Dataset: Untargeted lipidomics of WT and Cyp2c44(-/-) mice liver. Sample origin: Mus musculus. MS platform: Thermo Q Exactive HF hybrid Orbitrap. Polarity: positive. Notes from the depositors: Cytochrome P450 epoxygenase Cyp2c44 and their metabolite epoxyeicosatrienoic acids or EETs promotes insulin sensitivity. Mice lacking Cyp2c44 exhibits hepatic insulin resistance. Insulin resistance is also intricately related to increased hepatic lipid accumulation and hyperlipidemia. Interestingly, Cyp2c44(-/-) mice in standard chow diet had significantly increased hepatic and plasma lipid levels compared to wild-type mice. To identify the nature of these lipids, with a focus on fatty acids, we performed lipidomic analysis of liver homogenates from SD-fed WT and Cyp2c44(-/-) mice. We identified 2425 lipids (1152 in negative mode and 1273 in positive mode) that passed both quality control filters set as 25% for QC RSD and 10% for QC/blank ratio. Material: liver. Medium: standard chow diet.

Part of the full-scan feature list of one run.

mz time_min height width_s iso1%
805.4693 7.99 3.2e6 7 -
201.3852 7.99 3.1e6 5 -
1566.0474 7.99 2.7e6 4 102
826.5366 7.99 2.6e6 5 41
201.3912 7.99 2.4e6 5 -
652.5511 7.99 1.5e6 8 -
214.0894 7.99 1.2e6 69 -
716.5214 7.99 1.2e6 5 -
774.5086 7.99 1.1e6 4 -
626.5351 7.99 1.0e6 10 -
885.5501 7.99 9.7e5 6 -
924.7295 8.01 6.5e6 8 71
776.5806 8.01 3.1e6 6 48
431.3510 8.01 2.2e6 3 -
846.6013 8.01 2.1e6 3 -
737.5594 8.01 1.5e6 4 -
1577.0751 8.01 8.9e5 5 -
791.5649 8.02 2.4e6 4 -
599.5022 8.02 1.8e6 5 50
888.5598 8.02 9.8e5 8 -
207.6383 8.04 9.1e6 4 16
207.6447 8.04 6.4e6 4 14
844.5484 8.04 5.7e6 4 59
207.8891 8.04 5.0e6 4 -
207.8954 8.04 3.4e6 5 -
517.3431 8.04 2.7e6 7 43
724.4693 8.04 2.4e6 5 51
838.5401 8.04 2.1e6 4 -
852.5544 8.04 1.9e6 6 70
677.4312 8.04 1.6e6 4 -
836.5793 8.04 1.5e6 5 -
838.5947 8.04 1.5e6 6 -
906.5987 8.04 1.3e6 4 -
748.5479 8.04 1.1e6 5 -
717.5570 8.04 9.4e5 4 54
694.4601 8.05 8.9e6 5 47
826.5974 8.05 6.6e6 6 -
587.4665 8.05 4.0e6 6 -
534.3700 8.05 2.3e6 7 39
650.5360 8.05 1.6e6 9 50
